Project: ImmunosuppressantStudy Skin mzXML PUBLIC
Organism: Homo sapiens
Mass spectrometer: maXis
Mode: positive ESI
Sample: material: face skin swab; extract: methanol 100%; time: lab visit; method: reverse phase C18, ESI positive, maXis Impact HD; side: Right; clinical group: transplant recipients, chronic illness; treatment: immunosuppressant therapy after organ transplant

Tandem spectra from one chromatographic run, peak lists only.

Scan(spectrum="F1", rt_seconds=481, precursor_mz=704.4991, masses=[87.0419, 133.1105, 195.1024, 221.1443, 251.1271, 311.2928, 312.2976, 313.2991, 384.2326, 405.2200, 419.2221, 423.2020, 701.4847, 704.4983], heights=[1, 1, 1, 2, 2, 3, 2, 3, 1, 1, 2, 1, 1, 100])

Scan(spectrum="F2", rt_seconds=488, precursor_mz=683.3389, masses=[89.0588, 119.0512, 133.0852, 147.0479, 149.0487, 153.0902, 163.0791, 167.0555, 177.1082, 207.1026, 227.1295, 240.0956, 311.2938, 681.4623], heights=[52, 65, 100, 53, 62, 43, 48, 43, 51, 66, 57, 44, 47, 43])

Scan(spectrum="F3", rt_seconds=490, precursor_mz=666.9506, masses=[87.0427, 184.0733, 211.0929, 283.2594, 309.2783, 409.2218, 456.3808, 477.3155, 477.3604, 505.3488, 663.4801, 664.3004, 664.4628, 664.8044], heights=[28, 100, 39, 23, 27, 36, 33, 20, 40, 34, 22, 24, 29, 26])

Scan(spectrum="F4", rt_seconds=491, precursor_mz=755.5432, masses=[175.1344, 177.0861, 189.1158, 194.9051, 197.0867, 225.1080, 233.1779, 255.1350, 283.2614, 284.2707, 291.2296, 389.2595, 429.2864, 447.2878], heights=[29, 26, 24, 15, 16, 17, 20, 14, 100, 16, 17, 19, 21, 17])

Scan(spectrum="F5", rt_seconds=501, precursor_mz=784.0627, masses=[117.0911, 157.1229, 175.1295, 233.1742, 255.2313, 259.0891, 274.1890, 291.2144, 313.1934, 343.1751, 546.3765, 644.4305, 737.5035, 780.5009], heights=[55, 34, 35, 100, 29, 24, 24, 29, 27, 36, 28, 26, 34, 28])

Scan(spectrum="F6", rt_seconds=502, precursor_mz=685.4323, masses=[109.0075, 125.1036, 177.0604, 207.1207, 214.1203, 227.1340, 267.1695, 345.2777, 401.2188, 481.2014, 496.2605, 666.3165, 683.4974, 685.4362], heights=[6, 7, 6, 6, 6, 7, 7, 6, 6, 6, 5, 6, 6, 100])

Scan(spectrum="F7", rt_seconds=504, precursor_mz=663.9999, masses=[133.0884, 184.0744, 383.1459, 439.2031, 495.2636, 496.2685, 497.2795, 551.3302, 552.3275, 607.3907, 608.3836, 661.4590, 661.9514, 662.4445], heights=[24, 31, 18, 26, 100, 44, 19, 63, 26, 24, 23, 42, 26, 18])

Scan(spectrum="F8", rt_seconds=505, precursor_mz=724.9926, masses=[87.0445, 184.0709, 203.1283, 255.2320, 283.2580, 291.2208, 341.1950, 400.2373, 417.2481, 475.4053, 573.3583, 685.4313, 687.4366, 723.4604], heights=[100, 36, 32, 32, 37, 25, 25, 23, 32, 22, 22, 90, 23, 55])

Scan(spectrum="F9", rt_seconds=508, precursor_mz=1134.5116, masses=[89.0583, 119.0509, 133.0855, 147.0488, 159.1042, 163.0792, 167.0576, 177.1132, 189.0928, 207.1049, 239.0962, 251.1338, 1132.9929, 1134.4993], heights=[78, 28, 97, 44, 40, 54, 19, 36, 43, 100, 35, 33, 27, 24])

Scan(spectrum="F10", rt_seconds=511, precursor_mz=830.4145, masses=[89.0579, 115.0749, 119.0518, 133.0857, 145.0687, 147.0467, 149.0433, 159.1012, 163.0785, 167.0539, 177.1121, 189.0924, 207.1049, 299.0605], heights=[38, 42, 56, 100, 33, 63, 23, 33, 54, 28, 28, 48, 91, 52])

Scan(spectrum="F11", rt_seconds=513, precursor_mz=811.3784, masses=[89.0568, 97.0649, 117.0898, 119.0512, 133.0855, 147.0503, 159.1052, 175.1330, 189.0883, 207.1022, 299.0636, 387.2363, 621.4032, 811.3798], heights=[14, 10, 23, 15, 35, 15, 11, 27, 13, 24, 14, 11, 10, 100])

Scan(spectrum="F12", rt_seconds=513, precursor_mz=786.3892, masses=[89.0594, 117.0905, 119.0518, 133.0854, 147.0483, 159.1002, 160.1176, 163.0783, 167.0560, 177.1118, 207.1054, 239.0959, 251.1309, 300.0663], heights=[90, 31, 53, 80, 66, 32, 31, 100, 44, 29, 68, 60, 39, 39])

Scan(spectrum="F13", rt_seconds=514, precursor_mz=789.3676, masses=[89.0578, 120.0522, 133.0869, 144.0790, 145.0677, 147.0466, 177.1101, 178.1144, 184.0739, 207.1054, 283.1769, 283.2646, 787.0397, 789.3646], heights=[28, 13, 29, 17, 14, 21, 14, 13, 14, 13, 13, 17, 13, 100])

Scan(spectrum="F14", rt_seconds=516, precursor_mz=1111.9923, masses=[89.0604, 119.0528, 133.0848, 147.0460, 159.1008, 163.0794, 165.0573, 177.1123, 189.0947, 207.1053, 233.1188, 239.0946, 251.1319, 295.1533], heights=[34, 48, 100, 41, 20, 50, 21, 52, 41, 71, 22, 27, 70, 25])

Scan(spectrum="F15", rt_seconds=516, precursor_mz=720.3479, masses=[89.0589, 117.0912, 119.0523, 133.0864, 147.0458, 163.0782, 167.0559, 177.1147, 189.0927, 203.1259, 209.1031, 299.0602, 360.0274, 717.4919], heights=[100, 51, 75, 96, 89, 57, 41, 34, 61, 37, 38, 69, 35, 54])

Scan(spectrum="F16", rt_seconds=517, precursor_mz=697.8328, masses=[89.0597, 117.0883, 133.0851, 147.0487, 149.0459, 163.0788, 167.0591, 177.1142, 189.0959, 205.1276, 239.0938, 299.0600, 311.2947, 505.3934], heights=[43, 46, 57, 54, 75, 80, 41, 100, 41, 56, 79, 42, 41, 45])

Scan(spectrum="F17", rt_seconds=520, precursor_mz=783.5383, masses=[87.0438, 117.0841, 133.0871, 175.1344, 203.1292, 429.2830, 517.2545, 707.4523, 765.5035, 779.9882, 780.3240, 780.6501, 780.9963, 781.4722], heights=[100, 19, 17, 19, 47, 17, 17, 17, 24, 18, 22, 18, 29, 17])

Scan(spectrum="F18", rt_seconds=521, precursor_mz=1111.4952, masses=[89.0586, 115.0748, 119.0507, 133.0858, 147.0471, 159.1032, 163.0791, 177.1122, 189.0954, 207.1051, 233.1190, 251.1314, 295.1560, 1111.5040], heights=[33, 20, 60, 100, 56, 19, 24, 31, 38, 65, 21, 53, 27, 27])

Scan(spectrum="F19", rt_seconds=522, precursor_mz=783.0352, masses=[87.0431, 117.0900, 203.1304, 225.2262, 261.1674, 311.2928, 475.2900, 589.3690, 779.3045, 779.6658, 780.0034, 780.6240, 780.6633, 780.9965], heights=[100, 31, 31, 26, 36, 28, 44, 27, 36, 34, 27, 30, 68, 31])

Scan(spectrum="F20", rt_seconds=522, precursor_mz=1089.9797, masses=[89.0597, 115.0732, 119.0517, 133.0860, 145.0684, 147.0466, 159.0988, 163.0798, 177.1115, 189.0965, 207.1040, 251.1315, 295.1607, 1089.9764], heights=[44, 30, 49, 89, 30, 83, 35, 48, 58, 22, 100, 50, 27, 28])

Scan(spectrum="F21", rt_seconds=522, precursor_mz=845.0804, masses=[117.0881, 175.1312, 177.1138, 233.1698, 297.2769, 447.2916, 559.5022, 622.4210, 841.6459, 842.4324, 842.6521, 843.4170, 843.5615, 845.0799], heights=[15, 11, 13, 12, 13, 16, 10, 9, 13, 9, 19, 11, 17, 100])

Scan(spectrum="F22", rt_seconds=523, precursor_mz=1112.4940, masses=[89.0586, 119.0512, 133.0857, 145.0678, 147.0471, 159.1013, 163.0783, 167.0541, 177.1123, 189.0948, 207.1045, 251.1319, 299.0641, 1112.4916], heights=[39, 45, 100, 24, 66, 36, 66, 31, 45, 32, 70, 66, 25, 44])

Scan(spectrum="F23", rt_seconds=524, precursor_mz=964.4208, masses=[89.0583, 119.0516, 133.0863, 147.0468, 163.0775, 177.1108, 189.0922, 207.1051, 239.0962, 251.1319, 255.2337, 283.2620, 284.2656, 311.2946], heights=[24, 40, 94, 33, 42, 33, 23, 73, 24, 34, 36, 100, 25, 27])

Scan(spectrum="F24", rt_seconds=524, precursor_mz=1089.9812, masses=[89.0592, 115.0735, 119.0523, 133.0854, 147.0464, 159.1008, 163.0780, 177.1117, 189.0931, 207.1051, 225.0418, 239.0966, 251.1315, 299.0621], heights=[45, 23, 62, 100, 51, 23, 66, 54, 40, 73, 20, 27, 55, 41])

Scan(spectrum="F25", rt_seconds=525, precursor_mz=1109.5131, masses=[89.0587, 115.0749, 119.0524, 133.0853, 145.0671, 147.0469, 163.0786, 177.1126, 189.0941, 207.1035, 233.1212, 239.0963, 251.1293, 1109.5128], heights=[48, 25, 78, 99, 29, 86, 72, 74, 48, 100, 28, 33, 75, 29])

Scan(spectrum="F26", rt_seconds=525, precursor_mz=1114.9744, masses=[89.0579, 119.0517, 133.0857, 147.0470, 163.0798, 177.1119, 189.0917, 207.1047, 233.1212, 251.1294, 252.1317, 1111.9930, 1112.4973, 1114.9690], heights=[19, 20, 60, 16, 30, 28, 15, 39, 16, 31, 20, 20, 17, 100])

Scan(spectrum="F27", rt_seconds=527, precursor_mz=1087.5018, masses=[89.0591, 115.0756, 119.0525, 133.0857, 147.0477, 163.0791, 167.0551, 177.1120, 189.0936, 207.1043, 233.1203, 239.0944, 251.1303, 299.0644], heights=[34, 20, 51, 100, 49, 55, 21, 50, 35, 97, 20, 20, 63, 20])

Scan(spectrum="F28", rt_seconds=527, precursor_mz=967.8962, masses=[89.0594, 119.0513, 133.0851, 147.0475, 163.0784, 189.0918, 207.1060, 251.1307, 283.2632, 297.2758, 299.0600, 309.2776, 966.3934, 967.8967], heights=[25, 21, 26, 30, 19, 23, 32, 20, 26, 18, 18, 17, 99, 100])

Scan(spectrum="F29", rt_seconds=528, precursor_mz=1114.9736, masses=[89.0586, 119.0531, 133.0856, 147.0469, 163.0783, 177.1122, 207.1048, 239.0965, 1111.0068, 1112.0009, 1112.4927, 1112.9948, 1113.4719, 1114.9709], heights=[20, 28, 38, 27, 23, 20, 27, 22, 14, 21, 16, 14, 66, 100])

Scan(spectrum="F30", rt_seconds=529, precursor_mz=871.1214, masses=[99.0800, 117.0911, 133.0842, 175.1315, 233.1716, 255.1563, 269.2499, 283.2619, 291.2156, 309.2744, 311.2949, 313.2013, 329.2023, 355.0670], heights=[35, 64, 31, 89, 86, 30, 51, 100, 33, 37, 58, 31, 37, 31])

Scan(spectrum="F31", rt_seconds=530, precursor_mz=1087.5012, masses=[89.0586, 119.0521, 133.0856, 145.0665, 147.0468, 159.1015, 163.0782, 177.1118, 189.0933, 191.0741, 207.1046, 233.1195, 251.1320, 295.1602], heights=[36, 66, 89, 55, 86, 34, 75, 79, 38, 34, 100, 33, 62, 33])

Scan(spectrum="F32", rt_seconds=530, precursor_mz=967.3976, masses=[115.0744, 119.0522, 133.0851, 147.0469, 159.1000, 163.0765, 177.1110, 189.0933, 207.1057, 208.1061, 239.0925, 255.2305, 283.2617, 967.3958], heights=[17, 25, 36, 25, 17, 34, 32, 20, 37, 15, 16, 24, 37, 100])

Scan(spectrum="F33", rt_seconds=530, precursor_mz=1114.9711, masses=[119.0532, 133.0863, 147.0472, 163.0786, 177.1127, 189.0943, 207.1048, 239.0950, 251.1300, 295.1559, 299.0616, 1111.9929, 1112.4930, 1114.9689], heights=[18, 48, 21, 26, 19, 16, 37, 20, 33, 15, 17, 22, 20, 100])

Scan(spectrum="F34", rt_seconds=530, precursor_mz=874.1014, masses=[117.0909, 133.0845, 175.1330, 233.1723, 281.2492, 283.2622, 284.2642, 291.2143, 309.2827, 311.2922, 870.9581, 872.4427, 872.5930, 874.1042], heights=[28, 13, 11, 14, 11, 96, 17, 11, 15, 24, 15, 12, 14, 100])

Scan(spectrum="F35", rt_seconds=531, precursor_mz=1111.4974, masses=[89.0589, 119.0520, 133.0854, 145.0681, 147.0467, 159.1019, 163.0778, 177.1111, 189.0949, 207.1044, 233.1198, 239.0946, 251.1305, 355.0692], heights=[24, 36, 100, 16, 49, 32, 42, 34, 26, 72, 21, 22, 32, 16])

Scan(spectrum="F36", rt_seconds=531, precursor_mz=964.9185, masses=[89.0592, 119.0525, 133.0852, 145.0683, 147.0471, 163.0792, 167.0544, 177.1127, 207.1042, 251.1322, 255.2312, 283.2630, 299.0608, 964.9116], heights=[42, 32, 83, 20, 68, 36, 20, 30, 62, 26, 48, 100, 20, 20])

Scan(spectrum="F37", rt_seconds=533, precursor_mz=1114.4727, masses=[89.0587, 119.0518, 133.0856, 147.0477, 163.0768, 177.1115, 189.0941, 207.1039, 239.0975, 251.1305, 299.0621, 1111.4875, 1112.4998, 1114.4713], heights=[41, 29, 92, 22, 40, 38, 23, 35, 18, 24, 17, 27, 20, 100])

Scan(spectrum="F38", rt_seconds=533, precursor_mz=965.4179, masses=[89.0593, 119.0513, 133.0848, 147.0461, 163.0780, 177.1115, 207.1046, 239.0938, 251.1317, 255.2330, 283.2637, 284.2661, 299.0591, 429.0897], heights=[51, 40, 95, 85, 61, 34, 59, 55, 36, 75, 100, 35, 33, 30])

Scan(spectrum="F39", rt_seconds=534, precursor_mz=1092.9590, masses=[89.0580, 115.0742, 119.0510, 133.0856, 147.0461, 163.0779, 177.1125, 189.0958, 207.1056, 225.0455, 251.1290, 1089.9863, 1091.4564, 1092.9576], heights=[17, 15, 12, 41, 35, 19, 24, 23, 24, 15, 20, 13, 67, 100])

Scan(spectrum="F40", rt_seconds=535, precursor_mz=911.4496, masses=[89.0585, 119.0517, 133.0855, 147.0474, 163.0790, 177.1143, 189.0953, 207.1036, 239.0929, 251.1308, 269.2485, 299.0630, 309.2797, 911.4532], heights=[46, 61, 79, 85, 71, 100, 54, 72, 40, 64, 45, 42, 97, 35])

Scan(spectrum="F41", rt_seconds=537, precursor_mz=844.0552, masses=[87.0426, 89.0579, 117.0875, 119.0515, 133.0847, 147.0482, 159.0998, 177.1122, 189.0944, 207.1034, 239.0960, 299.0612, 841.9461, 844.0551], heights=[30, 24, 14, 19, 46, 18, 14, 18, 14, 32, 20, 15, 15, 100])

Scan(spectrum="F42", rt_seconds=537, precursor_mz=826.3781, masses=[133.0861, 163.0798, 167.0551, 177.1290, 181.0940, 207.1037, 233.1199, 239.0940, 251.1322, 269.2498, 283.2607, 297.2773, 311.2960, 826.3767], heights=[30, 13, 23, 11, 11, 14, 12, 19, 12, 16, 16, 12, 14, 100])

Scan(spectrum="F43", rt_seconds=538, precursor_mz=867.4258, masses=[89.0586, 119.0527, 133.0864, 147.0471, 149.0422, 163.0787, 177.1137, 189.0943, 207.1066, 251.1305, 299.0598, 309.2852, 355.0724, 867.4205], heights=[49, 50, 100, 38, 35, 33, 57, 28, 74, 61, 29, 31, 32, 50])

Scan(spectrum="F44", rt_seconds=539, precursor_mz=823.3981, masses=[89.0584, 133.0869, 147.0462, 159.1092, 163.0770, 164.0807, 165.0599, 177.1142, 207.1041, 239.0997, 251.1300, 309.1903, 355.0696, 820.4420], heights=[39, 63, 100, 30, 51, 26, 19, 60, 34, 23, 27, 21, 30, 24])

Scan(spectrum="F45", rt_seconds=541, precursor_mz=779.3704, masses=[87.0444, 89.0587, 119.0520, 133.0850, 145.0652, 147.0460, 149.0421, 163.0784, 177.1104, 187.1138, 207.1029, 297.2763, 299.0620, 777.5367], heights=[42, 55, 77, 99, 60, 71, 46, 62, 60, 70, 100, 41, 51, 56])

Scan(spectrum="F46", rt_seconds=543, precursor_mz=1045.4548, masses=[89.0597, 115.0743, 119.0528, 133.0857, 147.0474, 159.1008, 163.0779, 177.1114, 189.0946, 207.1050, 233.1206, 239.0945, 251.1315, 281.2483], heights=[46, 21, 52, 100, 71, 29, 44, 58, 20, 91, 20, 38, 67, 25])

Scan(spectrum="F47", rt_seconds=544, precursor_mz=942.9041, masses=[89.0585, 115.0745, 119.0524, 133.0842, 147.0461, 163.0788, 189.0944, 207.1056, 251.1303, 255.2302, 281.2468, 283.2625, 284.2658, 311.2937], heights=[29, 18, 75, 47, 59, 50, 17, 40, 37, 42, 21, 100, 38, 16])

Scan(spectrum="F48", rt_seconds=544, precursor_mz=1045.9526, masses=[89.0595, 119.0514, 133.0854, 145.0674, 147.0469, 163.0785, 167.0536, 177.1128, 189.0932, 207.1037, 239.0952, 251.1308, 281.2491, 1045.9586], heights=[20, 55, 100, 25, 62, 46, 28, 47, 38, 55, 23, 49, 23, 24])

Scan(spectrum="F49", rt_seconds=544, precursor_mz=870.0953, masses=[87.0436, 145.0879, 163.0776, 175.1301, 203.1263, 208.0990, 255.2358, 256.2346, 261.1664, 283.2648, 284.2661, 309.2792, 311.2930, 341.1984], heights=[99, 38, 46, 36, 54, 49, 52, 35, 52, 76, 50, 100, 62, 35])

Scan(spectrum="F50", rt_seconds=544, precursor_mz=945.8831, masses=[89.0586, 119.0529, 133.0846, 147.0466, 163.0786, 177.1096, 207.1048, 239.0938, 251.1347, 255.2314, 283.2620, 297.2785, 944.3788, 945.8809], heights=[12, 19, 24, 22, 10, 13, 31, 12, 11, 23, 43, 11, 82, 100])

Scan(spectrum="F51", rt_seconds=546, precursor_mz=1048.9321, masses=[89.0579, 115.0759, 119.0523, 133.0852, 147.0472, 163.0782, 177.1101, 189.0915, 207.1045, 239.0946, 251.1317, 1045.9487, 1047.4279, 1048.9327], heights=[20, 19, 35, 27, 30, 18, 15, 20, 36, 19, 27, 19, 65, 100])

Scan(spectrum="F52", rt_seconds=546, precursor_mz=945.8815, masses=[119.0518, 133.0847, 147.0456, 163.0787, 189.0966, 207.1049, 239.0900, 251.1303, 255.2336, 256.2368, 283.2637, 297.2780, 944.3803, 945.8798], heights=[20, 19, 12, 14, 12, 12, 13, 13, 20, 12, 39, 12, 97, 100])

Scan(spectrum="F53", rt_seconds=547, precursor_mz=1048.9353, masses=[89.0594, 119.0521, 133.0844, 147.0477, 148.0457, 159.1005, 163.0786, 177.1117, 207.1039, 251.1317, 283.2625, 1047.0372, 1047.4312, 1048.9308], heights=[35, 33, 41, 41, 17, 23, 37, 24, 48, 49, 17, 19, 100, 91])

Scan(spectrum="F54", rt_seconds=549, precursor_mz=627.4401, masses=[99.0772, 115.0746, 117.0906, 175.1308, 195.9740, 238.0423, 310.8640, 313.2001, 389.2481, 390.2596, 458.2884, 505.3390, 524.1065, 625.3116], heights=[79, 60, 95, 100, 75, 67, 70, 95, 95, 88, 65, 79, 68, 100])

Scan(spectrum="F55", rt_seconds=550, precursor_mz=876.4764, masses=[147.0467, 163.0760, 207.1046, 255.2324, 281.2473, 283.2628, 284.2681, 299.0569, 311.2920, 872.5789, 872.9630, 873.0786, 873.4230, 874.6269], heights=[9, 9, 19, 28, 19, 100, 24, 9, 14, 10, 9, 11, 9, 9])

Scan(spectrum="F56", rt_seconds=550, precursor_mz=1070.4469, masses=[89.0588, 119.0521, 133.0856, 145.0676, 147.0470, 163.0784, 177.1121, 189.0930, 207.1050, 208.1070, 239.0950, 251.1295, 1067.9680, 1070.4435], heights=[12, 19, 36, 10, 21, 26, 25, 14, 27, 9, 14, 14, 16, 100])

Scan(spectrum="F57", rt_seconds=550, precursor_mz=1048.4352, masses=[89.0587, 119.0514, 133.0860, 145.0671, 147.0477, 163.0781, 167.0548, 177.1122, 189.0932, 207.1041, 251.1295, 1045.4542, 1046.4564, 1048.4303], heights=[15, 10, 31, 12, 25, 14, 10, 19, 10, 33, 14, 11, 13, 100])

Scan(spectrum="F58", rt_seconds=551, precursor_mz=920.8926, masses=[89.0582, 119.0512, 133.0856, 147.0467, 163.0776, 177.1125, 189.0935, 207.1037, 239.0954, 251.1311, 255.2311, 283.2612, 284.2659, 917.1248], heights=[28, 32, 54, 30, 30, 17, 19, 71, 21, 35, 37, 100, 21, 14])

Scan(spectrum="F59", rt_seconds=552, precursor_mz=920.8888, masses=[119.0511, 133.0857, 145.0665, 147.0466, 163.0784, 207.1044, 225.0419, 239.0946, 251.1297, 255.2323, 281.2466, 283.2630, 284.2645, 311.2921], heights=[47, 44, 20, 52, 51, 44, 19, 21, 28, 70, 27, 100, 28, 22])

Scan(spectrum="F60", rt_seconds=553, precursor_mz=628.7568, masses=[90.9798, 233.1773, 283.2618, 313.2082, 317.1674, 371.2388, 389.2499, 505.3304, 554.8719, 564.3752, 619.4017, 621.4221, 625.3382, 628.7575], heights=[9, 12, 9, 9, 12, 9, 9, 9, 9, 9, 10, 10, 11, 100])

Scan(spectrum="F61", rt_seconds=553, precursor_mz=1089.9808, masses=[89.0588, 115.0739, 119.0525, 133.0858, 147.0476, 159.1008, 163.0794, 177.1119, 189.0947, 207.1045, 233.1205, 239.0955, 251.1308, 1089.9857], heights=[43, 21, 54, 100, 58, 30, 58, 34, 24, 48, 20, 27, 36, 19])

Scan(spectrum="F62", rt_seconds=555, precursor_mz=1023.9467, masses=[89.0586, 115.0746, 119.0521, 133.0865, 147.0466, 159.1007, 163.0783, 177.1129, 189.0933, 207.1053, 239.0966, 251.1310, 281.2482, 1023.9511], heights=[37, 27, 58, 100, 69, 29, 59, 35, 39, 82, 37, 61, 46, 25])

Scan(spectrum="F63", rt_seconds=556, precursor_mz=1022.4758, masses=[119.0518, 133.0857, 145.0680, 147.0479, 159.1011, 163.0793, 177.1122, 189.0944, 207.1051, 233.1186, 239.0961, 251.1297, 281.2491, 299.0606], heights=[47, 71, 26, 49, 21, 56, 36, 24, 100, 22, 25, 42, 35, 19])

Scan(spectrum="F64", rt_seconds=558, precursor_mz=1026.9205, masses=[119.0507, 133.0851, 147.0458, 163.0798, 177.1124, 207.1042, 239.0950, 251.1308, 283.2605, 311.2930, 1024.4470, 1024.5065, 1025.4193, 1026.9160], heights=[15, 36, 14, 20, 17, 27, 18, 13, 20, 13, 21, 11, 75, 100])

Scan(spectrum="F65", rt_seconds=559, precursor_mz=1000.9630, masses=[89.0587, 119.0521, 133.0846, 147.0482, 163.0793, 167.0559, 177.1134, 189.0917, 207.1035, 239.0967, 251.1315, 281.2469, 309.2765, 355.0705], heights=[32, 54, 66, 46, 44, 26, 26, 25, 100, 28, 35, 71, 31, 26])

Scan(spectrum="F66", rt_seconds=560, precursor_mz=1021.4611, masses=[89.0590, 119.0522, 133.0855, 147.0467, 163.0787, 177.1116, 189.0950, 207.1046, 208.1062, 233.1202, 239.0963, 251.1301, 281.2476, 309.2765], heights=[38, 62, 100, 76, 63, 51, 23, 98, 21, 21, 30, 56, 31, 29])

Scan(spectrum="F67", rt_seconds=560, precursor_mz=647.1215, masses=[117.0911, 175.1326, 233.1797, 313.2012, 331.2110, 379.2401, 445.2794, 447.2913, 466.3033, 503.3173, 506.3375, 561.3636, 613.4234, 645.5059], heights=[100, 32, 42, 44, 27, 35, 28, 37, 28, 38, 29, 30, 28, 40])

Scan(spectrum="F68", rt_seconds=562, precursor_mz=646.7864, masses=[99.0811, 117.0878, 253.9285, 317.8780, 371.2372, 380.2478, 458.3009, 467.3164, 487.3196, 547.3776, 563.3741, 621.4230, 641.4410, 641.9485], heights=[31, 100, 42, 39, 35, 44, 30, 31, 34, 30, 37, 36, 43, 33])

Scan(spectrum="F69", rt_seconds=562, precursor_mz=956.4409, masses=[89.0578, 117.0899, 119.0519, 133.0858, 147.0464, 163.0790, 177.1120, 189.0938, 207.1037, 251.1302, 269.2460, 281.2479, 309.2788, 355.0731], heights=[19, 38, 37, 53, 43, 27, 35, 24, 31, 32, 24, 100, 57, 19])

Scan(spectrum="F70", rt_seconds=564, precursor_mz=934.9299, masses=[89.0584, 119.0510, 133.0863, 147.0468, 163.0782, 177.1132, 207.1043, 239.0954, 251.1305, 269.2490, 281.2469, 282.2531, 309.2774, 931.1285], heights=[53, 37, 51, 70, 57, 41, 45, 25, 30, 28, 100, 26, 94, 26])

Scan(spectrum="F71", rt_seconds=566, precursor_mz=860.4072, masses=[157.1208, 163.0802, 283.2630, 284.2685, 309.2759, 856.8309, 856.9479, 857.3293, 857.4335, 857.8340, 857.9373, 858.3265, 858.4290, 858.8335], heights=[28, 28, 36, 30, 27, 44, 33, 63, 34, 100, 41, 49, 42, 38])

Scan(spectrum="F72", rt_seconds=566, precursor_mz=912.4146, masses=[89.0595, 119.0517, 133.0858, 147.0469, 189.0917, 207.1057, 225.0398, 239.0977, 251.1315, 255.2348, 269.2466, 281.2457, 299.0547, 309.2781], heights=[48, 41, 54, 46, 28, 54, 30, 32, 30, 39, 70, 79, 29, 100])

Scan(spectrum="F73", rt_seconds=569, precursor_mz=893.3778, masses=[119.0524, 133.0850, 147.0462, 177.1130, 189.0921, 207.1038, 269.2463, 283.1741, 283.2633, 284.2620, 309.2757, 311.2938, 891.4482, 893.3753], heights=[36, 33, 44, 21, 21, 26, 26, 25, 51, 28, 44, 31, 28, 100])

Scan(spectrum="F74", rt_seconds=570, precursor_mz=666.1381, masses=[117.0910, 173.1356, 255.1575, 269.2525, 283.2593, 309.2655, 311.2952, 313.1933, 389.2520, 467.3045, 545.3798, 563.3771, 621.4193, 657.4234], heights=[100, 29, 34, 29, 31, 31, 50, 50, 58, 40, 27, 29, 57, 27])

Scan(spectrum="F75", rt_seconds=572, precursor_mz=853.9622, masses=[89.0578, 133.0854, 147.0489, 163.0785, 177.1136, 233.1169, 239.0955, 251.1312, 255.2307, 281.2464, 283.2653, 284.2677, 850.3582, 851.5397], heights=[17, 65, 28, 17, 14, 14, 17, 24, 20, 15, 100, 31, 29, 20])

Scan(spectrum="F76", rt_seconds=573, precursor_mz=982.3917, masses=[89.0598, 119.0511, 133.0856, 147.0467, 177.1115, 189.0953, 207.1047, 233.1205, 251.1326, 281.2458, 283.2632, 311.2948, 980.5014, 982.3937], heights=[11, 15, 24, 20, 13, 11, 20, 9, 14, 14, 47, 24, 16, 100])

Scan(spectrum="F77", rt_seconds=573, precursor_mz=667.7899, masses=[117.0890, 283.2672, 311.2967, 317.8755, 351.2339, 389.2512, 505.3298, 563.3870, 621.4196, 622.4495, 641.4283, 661.4440, 665.2790, 667.7885], heights=[14, 12, 26, 10, 11, 15, 12, 11, 13, 11, 13, 10, 12, 100])

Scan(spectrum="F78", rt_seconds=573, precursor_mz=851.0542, masses=[119.0513, 133.0847, 147.0480, 167.0561, 177.1124, 207.1039, 281.2500, 283.1781, 283.2631, 284.2626, 311.2945, 848.3533, 848.8529, 849.3544], heights=[42, 66, 26, 24, 39, 34, 24, 24, 100, 29, 23, 45, 58, 40])

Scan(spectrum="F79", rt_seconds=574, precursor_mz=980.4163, masses=[89.0585, 119.0507, 133.0858, 147.0469, 163.0788, 177.1125, 207.1056, 208.1085, 233.1204, 239.0988, 251.1316, 281.2476, 283.2633, 309.2792], heights=[29, 46, 70, 79, 100, 30, 69, 28, 33, 32, 45, 34, 36, 43])

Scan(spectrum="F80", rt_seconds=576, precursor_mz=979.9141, masses=[89.0590, 119.0519, 133.0858, 147.0471, 163.0786, 167.0553, 177.1109, 207.1045, 239.0942, 251.1302, 281.2490, 283.2633, 299.0598, 309.2784], heights=[65, 69, 100, 69, 56, 24, 60, 92, 30, 47, 34, 22, 22, 31])

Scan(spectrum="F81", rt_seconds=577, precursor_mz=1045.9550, masses=[89.0588, 119.0522, 133.0846, 147.0479, 163.0794, 167.0560, 177.1134, 207.1046, 233.1200, 239.0927, 240.0968, 251.1307, 281.2478, 309.2792], heights=[51, 99, 100, 70, 70, 40, 73, 86, 48, 59, 35, 87, 84, 53])

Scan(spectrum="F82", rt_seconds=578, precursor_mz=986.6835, masses=[87.0441, 147.0467, 163.0767, 255.2323, 256.2411, 283.2632, 981.8979, 982.3977, 982.8964, 983.0220, 983.3920, 983.8910, 984.3946, 984.8909], heights=[10, 10, 10, 28, 8, 57, 12, 67, 92, 7, 100, 79, 49, 30])

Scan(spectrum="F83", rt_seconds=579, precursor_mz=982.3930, masses=[89.0601, 115.0746, 119.0520, 133.0854, 147.0474, 163.0785, 167.0543, 177.1126, 189.0932, 207.1040, 239.0926, 251.1302, 283.2620, 982.3915], heights=[13, 7, 18, 18, 19, 15, 8, 13, 9, 23, 10, 9, 14, 100])

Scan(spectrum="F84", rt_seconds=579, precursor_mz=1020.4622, masses=[89.0595, 119.0515, 133.0857, 147.0467, 163.0788, 177.1110, 189.0926, 207.1050, 239.0939, 251.1304, 281.2465, 299.0640, 309.2771, 1018.7099], heights=[33, 76, 100, 45, 66, 44, 24, 69, 20, 47, 49, 21, 25, 20])

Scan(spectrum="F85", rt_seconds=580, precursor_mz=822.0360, masses=[89.0574, 119.0525, 133.0844, 144.0802, 147.0467, 166.0903, 177.1107, 188.1020, 221.1381, 283.1764, 283.2600, 327.2060, 331.1725, 357.0665], heights=[25, 21, 100, 18, 17, 22, 60, 18, 24, 28, 21, 24, 17, 18])

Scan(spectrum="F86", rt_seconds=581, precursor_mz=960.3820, masses=[89.0590, 119.0524, 133.0873, 163.0786, 177.1115, 207.1050, 239.0948, 251.1348, 255.2306, 281.2487, 283.2638, 957.5018, 958.4994, 960.3819], heights=[19, 24, 43, 25, 22, 29, 20, 24, 23, 27, 62, 23, 28, 100])

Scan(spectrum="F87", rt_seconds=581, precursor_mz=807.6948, masses=[87.0401, 89.0594, 115.0756, 133.0858, 167.0534, 177.1127, 207.1051, 221.1373, 251.1281, 283.1759, 283.2627, 284.2674, 299.0606, 311.2946], heights=[22, 24, 18, 100, 24, 48, 29, 29, 21, 52, 64, 21, 22, 19])

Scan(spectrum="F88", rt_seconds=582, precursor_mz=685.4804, masses=[87.0439, 117.0936, 175.1350, 191.0185, 195.9742, 233.1730, 253.9321, 283.2675, 313.1975, 371.2386, 389.2561, 505.3310, 545.3733, 563.3769], heights=[64, 77, 62, 73, 70, 100, 62, 62, 77, 91, 72, 84, 92, 74])

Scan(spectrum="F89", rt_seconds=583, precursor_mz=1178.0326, masses=[89.0588, 119.0510, 133.0854, 145.0668, 147.0482, 159.1010, 163.0800, 177.1131, 189.0933, 207.1051, 251.1311, 255.2298, 355.0718, 1178.0367], heights=[36, 41, 95, 40, 32, 29, 55, 66, 29, 100, 37, 39, 25, 41])

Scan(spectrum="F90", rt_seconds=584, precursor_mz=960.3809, masses=[119.0518, 133.0860, 147.0457, 163.0783, 167.0568, 177.1112, 189.0926, 207.1044, 239.0942, 251.1290, 283.2630, 957.9993, 958.4916, 960.3799], heights=[17, 21, 18, 14, 10, 10, 8, 22, 8, 14, 23, 8, 8, 100])

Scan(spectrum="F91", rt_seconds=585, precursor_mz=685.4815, masses=[87.0419, 117.0933, 175.1340, 233.1762, 283.2585, 313.1949, 386.9895, 389.1806, 389.2475, 394.7376, 472.2939, 487.3088, 505.3287, 621.4154], heights=[85, 100, 79, 71, 54, 58, 51, 50, 92, 46, 46, 61, 70, 68])
